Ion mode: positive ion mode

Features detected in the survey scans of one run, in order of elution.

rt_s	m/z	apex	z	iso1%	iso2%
810	111.520	5.2e1	-	-	-
810	156.988	1.3e1	-	-	-
811	101.006	1.0e1	-	-	-
811	186.982	3.8e1	-	-	-
811	243.888	3.2e1	-	-	-
812	241.881	3.1e1	-	-	-
812	165.988	2.3e1	-	-	-
812	313.909	1.7e1	-	-	-
813	100.012	1.8e1	-	-	-
814	141.956	3.1e1	-	-	-
814	241.885	2.2e1	-	-	-
814	245.876	1.7e1	-	-	-
815	183.962	1.2e1	-	-	-
815	141.979	4.1e1	-	-	-
815	223.989	3.9e1	-	-	-
816	270.089	1.8e1	-	-	-
816	142.989	2.2e1	-	-	-
817	505.251	5.2e1	1	45	-
817	128.952	1.2e1	-	-	-
817	101.512	1.1e1	-	-	-
818	182.963	5.6e1	-	-	-
818	125.965	1.5e1	-	-	-
819	184.985	7.0e1	-	-	-
820	243.882	4.5e1	-	-	-
820	113.963	2.6e1	-	-	-
820	145.959	3.2e1	-	-	-
820	114.016	1.1e1	-	-	-
821	158.962	3.2e1	-	-	-
821	137.964	1.7e1	-	-	-
821	117.960	1.6e1	-	-	-
821	183.959	1.0e1	-	-	-
822	140.994	5.7e1	-	-	-
822	113.014	3.9e1	-	-	-
822	178.991	1.5e1	-	-	-
822	128.952	1.1e1	-	-	-
823	465.255	4.1e1	-	-	-
823	101.964	1.0e1	-	-	-
823	243.887	4.4e1	-	-	-
823	539.180	3.1e1	-	-	-
823	241.883	2.4e1	-	-	-
823	487.365	1.2e1	-	-	-
824	550.534	1.2e1	-	-	-
825	506.247	1.7e1	-	-	-
825	552.544	1.2e1	-	-	-
825	101.005	1.1e1	-	-	-
825	141.981	4.5e1	-	-	-
825	270.094	1.3e1	-	-	-
826	157.085	1.4e1	-	-	-
826	510.500	1.0e1	-	-	-
827	505.247	5.8e1	-	-	-
827	115.965	3.9e1	-	-	-
827	566.557	1.1e1	-	-	-
827	154.970	2.6e1	-	-	-
827	113.964	2.0e1	-	-	-
827	128.950	1.2e1	-	-	-
828	539.198	2.7e1	-	-	-
828	506.256	1.8e1	-	-	-
829	142.989	2.0e1	-	-	-
829	450.403	1.1e1	-	-	-
830	110.018	2.6e1	-	-	-
830	158.963	1.9e1	-	-	-
830	464.426	1.1e1	-	-	-
830	550.519	1.4e1	-	-	-
830	355.270	1.4e1	-	-	-
830	157.080	1.4e1	-	-	-
830	178.993	1.3e1	-	-	-
831	143.961	6.5e1	-	-	-
831	186.982	2.7e1	-	-	-
831	492.453	1.1e1	-	-	-
831	524.516	1.1e1	-	-	-
832	137.965	1.6e1	-	-	-
832	256.912	1.5e1	-	-	-
832	606.587	1.2e1	-	-	-
833	165.987	2.1e1	-	-	-
833	443.324	1.8e1	-	-	-
833	578.564	1.5e1	-	-	-
833	707.485	1.4e1	-	-	-
833	100.954	1.0e1	-	-	-
833	483.266	1.6e1	-	-	-
833	576.546	1.3e1	-	-	-
833	746.551	1.2e1	-	-	-
833	449.355	1.2e1	-	-	-
833	568.592	1.0e1	-	-	-
834	447.245	3.1e1	-	-	-
834	111.520	6.6e1	-	-	-
834	506.249	1.8e1	-	-	-
834	125.967	1.4e1	-	-	-
834	476.427	1.1e1	-	-	-
835	505.257	4.9e1	-	-	-
835	582.602	1.2e1	-	-	-
835	243.884	4.8e1	-	-	-
835	223.984	3.5e1	-	-	-
835	141.954	2.5e1	-	-	-
835	355.280	1.4e1	-	-	-
836	183.958	1.3e1	-	-	-
836	465.258	3.4e1	-	-	-
836	478.445	1.5e1	-	-	-
837	182.960	6.4e1	-	-	-
837	138.966	1.1e1	-	-	-
837	113.015	4.1e1	-	-	-
837	270.091	1.5e1	-	-	-
837	548.505	1.4e1	-	-	-
838	100.011	2.0e1	-	-	-
838	113.961	1.3e1	-	-	-
838	452.414	2.0e1	-	-	-
838	101.510	1.5e1	-	-	-
838	385.294	1.3e1	-	-	-
839	145.951	2.5e1	-	-	-
839	165.985	2.3e1	-	-	-
839	101.505	1.3e1	-	-	-
839	138.978	2.0e1	-	-	-
839	590.553	1.5e1	-	-	-
839	466.431	1.3e1	-	-	-
839	602.568	1.1e1	-	-	-
840	312.264	2.9e1	-	-	-
840	110.018	2.6e1	-	-	-
840	113.965	2.0e1	-	-	-
840	594.592	1.4e1	-	-	-
840	243.887	4.7e1	-	-	-
840	145.955	3.8e1	-	-	-
840	465.261	3.7e1	-	-	-
840	241.886	3.0e1	-	-	-
840	580.544	1.1e1	-	-	-
841	186.975	3.9e1	-	-	-
841	137.965	1.2e1	-	-	-
842	143.958	7.1e1	-	-	-
842	111.519	6.2e1	-	-	-
842	505.251	5.1e1	-	-	-
842	245.877	2.2e1	-	-	-
842	634.629	1.8e1	-	-	-
842	270.089	1.6e1	-	-	-
842	157.081	1.4e1	-	-	-
842	185.989	1.3e1	-	-	-
842	606.601	1.1e1	-	-	-
842	182.963	5.9e1	-	-	-
842	312.261	2.7e1	-	-	-
842	101.007	1.3e1	-	-	-
843	223.988	4.1e1	-	-	-
843	112.517	3.6e1	-	-	-
843	157.086	1.7e1	-	-	-
843	224.991	1.2e1	-	-	-
844	566.549	1.2e1	-	-	-
844	526.542	1.5e1	-	-	-
845	443.336	3.1e1	-	-	-
845	578.571	1.4e1	-	-	-
845	590.550	1.1e1	-	-	-
846	186.980	3.8e1	-	-	-
846	311.255	7.2e1	-	-	-
847	142.990	2.8e1	-	-	-
847	312.253	2.5e1	-	-	-
847	140.993	4.8e1	-	-	-
847	399.308	3.2e1	-	-	-
847	284.909	2.4e1	-	-	-
847	245.884	1.8e1	-	-	-
848	610.644	1.5e1	-	-	-
848	508.474	1.3e1	-	-	-
848	313.899	1.3e1	-	-	-
848	125.965	1.3e1	-	-	-
848	480.452	1.6e1	-	-	-
848	467.441	1.0e1	-	-	-
849	241.886	3.0e1	-	-	-
849	145.954	3.3e1	-	-	-
849	101.010	1.2e1	-	-	-
850	195.994	1.1e1	-	-	-
850	620.601	1.9e1	-	-	-
850	464.426	1.6e1	-	-	-
851	548.504	1.4e1	-	-	-
851	504.457	1.2e1	-	-	-
851	111.522	5.9e1	-	-	-
851	608.603	1.6e1	-	-	-
851	590.558	1.5e1	-	-	-
851	605.582	1.2e1	-	-	-
852	580.568	1.7e1	-	-	-
853	245.876	2.2e1	-	-	-
854	101.072	3.1e1	-	-	-
854	466.438	2.6e1	-	-	-
854	506.476	1.7e1	-	-	-
854	101.504	1.1e1	-	-	-
854	452.422	1.8e1	-	-	-
855	101.009	1.4e1	-	-	-
855	580.577	2.5e1	-	-	-
855	478.431	1.9e1	-	-	-
855	492.458	1.9e1	-	-	-
855	620.607	1.8e1	-	-	-
855	602.563	1.2e1	-	-	-
856	140.995	5.6e1	-	-	-
856	113.962	1.3e1	-	-	-
856	114.012	1.3e1	-	-	-
857	186.978	4.2e1	-	-	-
857	466.427	2.4e1	-	-	-
857	144.981	2.0e1	-	-	-
857	158.959	1.5e1	-	-	-
857	464.427	1.4e1	-	-	-
858	510.495	2.2e1	-	-	-
858	636.633	1.2e1	-	-	-
858	567.572	1.1e1	-	-	-
858	115.967	3.0e1	-	-	-
858	606.589	1.8e1	-	-	-
858	157.083	1.7e1	-	-	-
858	183.968	1.2e1	-	-	-
859	243.880	4.7e1	-	-	-
859	492.451	2.6e1	-	-	-
859	566.550	2.0e1	-	-	-
859	604.578	1.8e1	-	-	-
859	158.962	2.2e1	-	-	-
859	444.322	1.0e1	-	-	-
860	443.336	3.3e1	-	-	-
860	480.460	3.2e1	-	-	-
860	143.070	1.0e1	-	-	-
861	115.967	3.0e1	-	-	-
861	564.553	1.9e1	-	-	-
861	584.577	1.3e1	-	-	-
861	551.539	1.2e1	-	-	-
861	117.956	1.2e1	-	-	-
861	619.441	1.1e1	-	-	-
861	662.644	1.1e1	-	-	-
862	478.422	1.7e1	-	-	-
862	522.486	1.6e1	-	-	-
862	646.621	1.6e1	-	-	-
862	586.519	1.2e1	-	-	-
862	576.553	1.4e1	-	-	-
863	284.902	1.9e1	-	-	-
863	548.510	1.5e1	-	-	-
863	552.544	2.4e1	-	-	-
863	510.505	2.2e1	-	-	-
863	138.971	1.7e1	-	-	-
864	454.438	2.7e1	-	-	-
864	478.442	2.4e1	-	-	-
864	313.901	1.4e1	-	-	-
864	590.565	2.2e1	-	-	-
864	512.516	1.4e1	-	-	-
864	450.411	1.0e1	-	-	-
865	490.448	1.5e1	-	-	-
865	154.960	1.2e1	-	-	-
865	117.962	1.1e1	-	-	-
866	141.977	6.2e1	-	-	-
866	399.302	4.1e1	-	-	-
866	594.593	2.4e1	-	-	-
866	567.569	1.1e1	-	-	-
866	624.626	1.1e1	-	-	-
866	101.069	3.5e1	-	-	-
866	670.628	1.1e1	-	-	-
866	521.478	1.1e1	-	-	-
867	182.966	5.5e1	-	-	-
867	609.607	1.3e1	-	-	-
867	101.963	1.2e1	-	-	-
867	493.452	1.1e1	-	-	-
868	144.981	1.8e1	-	-	-
868	138.968	1.6e1	-	-	-
868	241.881	2.0e1	-	-	-
869	447.249	4.8e1	-	-	-
869	399.309	3.3e1	-	-	-
869	650.650	1.6e1	-	-	-
869	112.516	3.2e1	-	-	-
869	632.606	1.9e1	-	-	-
869	490.429	1.8e1	-	-	-
869	456.446	1.7e1	-	-	-
869	597.607	1.3e1	-	-	-
869	660.641	1.2e1	-	-	-
869	270.090	1.1e1	-	-	-
869	117.957	1.1e1	-	-	-
870	144.978	1.8e1	-	-	-
870	498.494	1.5e1	-	-	-
870	594.589	2.4e1	-	-	-
870	634.628	2.3e1	-	-	-
870	539.190	1.6e1	-	-	-
870	479.435	1.1e1	-	-	-
870	481.460	1.1e1	-	-	-
871	243.887	4.8e1	-	-	-
871	505.250	4.4e1	-	-	-
871	536.513	2.7e1	-	-	-
871	552.549	2.6e1	-	-	-
871	618.581	2.4e1	-	-	-
871	110.019	1.8e1	-	-	-
871	466.431	3.1e1	-	-	-
871	494.469	2.7e1	-	-	-
871	508.486	2.4e1	-	-	-
872	566.562	3.3e1	-	-	-
872	482.461	3.2e1	-	-	-
872	560.527	2.0e1	-	-	-
872	642.601	1.1e1	-	-	-
872	622.611	2.3e1	-	-	-
872	658.623	1.4e1	-	-	-
872	440.427	1.2e1	-	-	-
872	553.561	1.2e1	-	-	-
873	606.591	2.8e1	-	-	-
873	504.459	2.0e1	-	-	-
873	507.480	1.3e1	-	-	-
873	581.588	1.3e1	-	-	-
873	101.009	1.2e1	-	-	-
873	141.959	2.3e1	-	-	-
873	630.590	1.7e1	-	-	-
873	165.986	1.6e1	-	-	-
874	113.963	1.6e1	-	-	-
874	509.480	1.6e1	-	-	-
874	101.510	1.0e1	-	-	-
874	536.499	2.9e1	-	-	-
874	495.486	1.4e1	-	-	-
874	487.353	1.3e1	-	-	-
874	483.482	1.2e1	-	-	-
875	243.882	5.2e1	-	-	-
875	526.511	2.3e1	-	-	-
875	608.607	2.2e1	-	-	-
875	154.965	1.3e1	-	-	-
875	113.017	3.5e1	-	-	-
875	452.414	1.9e1	-	-	-
875	530.462	1.6e1	-	-	-
875	551.536	1.5e1	-	-	-
875	678.684	1.2e1	-	-	-
876	182.961	6.0e1	-	-	-
876	520.491	3.0e1	-	-	-
876	504.449	2.3e1	-	-	-
876	241.886	2.0e1	-	-	-
876	637.633	1.2e1	-	-	-
876	633.617	1.2e1	-	-	-
876	506.456	2.3e1	-	-	-
876	498.514	2.0e1	-	-	-
876	618.602	1.9e1	-	-	-
876	595.606	1.4e1	-	-	-
876	528.449	1.2e1	-	-	-
877	602.561	2.4e1	-	-	-
877	555.567	1.3e1	-	-	-
877	521.484	1.3e1	-	-	-
877	584.601	1.3e1	-	-	-
877	476.414	1.1e1	-	-	-
877	559.500	1.1e1	-	-	-
877	286.902	1.3e1	-	-	-
878	480.454	3.9e1	-	-	-
878	496.483	2.6e1	-	-	-
878	563.540	1.8e1	-	-	-
878	355.269	1.6e1	-	-	-
878	456.442	1.3e1	-	-	-
878	714.705	1.2e1	-	-	-
878	537.515	1.2e1	-	-	-
878	573.512	1.1e1	-	-	-
878	224.989	1.1e1	-	-	-
878	101.004	1.0e1	-	-	-
878	480.444	3.4e1	-	-	-
878	534.498	3.3e1	-	-	-
879	637.289	3.0e1	-	-	-
879	142.987	2.4e1	-	-	-
879	594.588	3.3e1	-	-	-
879	646.625	2.1e1	-	-	-
879	311.243	1.8e1	-	-	-
879	110.014	1.3e1	-	-	-
879	686.651	1.2e1	-	-	-
880	482.462	3.8e1	-	-	-
880	552.542	3.2e1	-	-	-
880	454.435	2.5e1	-	-	-
880	604.587	2.4e1	-	-	-
880	464.423	1.6e1	-	-	-
880	549.520	1.3e1	-	-	-
880	590.562	2.8e1	-	-	-
880	638.313	2.1e1	-	-	-
880	157.079	1.7e1	-	-	-
880	676.655	1.6e1	-	-	-
880	621.623	1.5e1	-	-	-
880	100.955	1.2e1	-	-	-
881	484.487	2.5e1	-	-	-
881	537.501	1.8e1	-	-	-
881	117.961	1.2e1	-	-	-
881	546.500	2.7e1	-	-	-
881	659.279	2.5e1	-	-	-
881	509.486	2.3e1	-	-	-
881	607.596	1.8e1	-	-	-
881	413.282	1.7e1	-	-	-
881	443.327	1.5e1	-	-	-
881	631.602	1.3e1	-	-	-
881	647.611	1.2e1	-	-	-
882	518.476	2.9e1	-	-	-
882	512.510	2.6e1	-	-	-
882	646.615	2.3e1	-	-	-
882	497.483	1.5e1	-	-	-
882	649.636	1.3e1	-	-	-
882	523.509	1.9e1	-	-	-
882	624.634	1.9e1	-	-	-
883	470.467	2.8e1	-	-	-
883	594.580	2.6e1	-	-	-
883	606.580	2.6e1	-	-	-
883	610.619	2.2e1	-	-	-
883	573.506	1.1e1	-	-	-
883	539.183	2.4e1	-	-	-
883	541.188	2.0e1	-	-	-
883	399.308	1.6e1	-	-	-
884	548.512	3.6e1	-	-	-
884	504.452	2.5e1	-	-	-
884	581.585	2.4e1	-	-	-
884	527.229	1.1e1	-	-	-
884	590.556	2.9e1	-	-	-
884	616.584	2.4e1	-	-	-
884	638.663	1.7e1	-	-	-
885	538.527	3.7e1	1	43	-
885	622.619	3.7e1	-	-	-
885	578.554	3.5e1	1	49	-
885	518.468	3.4e1	-	-	-
885	532.480	3.1e1	-	-	-
885	508.477	4.0e1	-	-	-
885	484.479	2.3e1	-	-	-
885	101.009	1.7e1	-	-	-
885	452.419	1.7e1	-	-	-
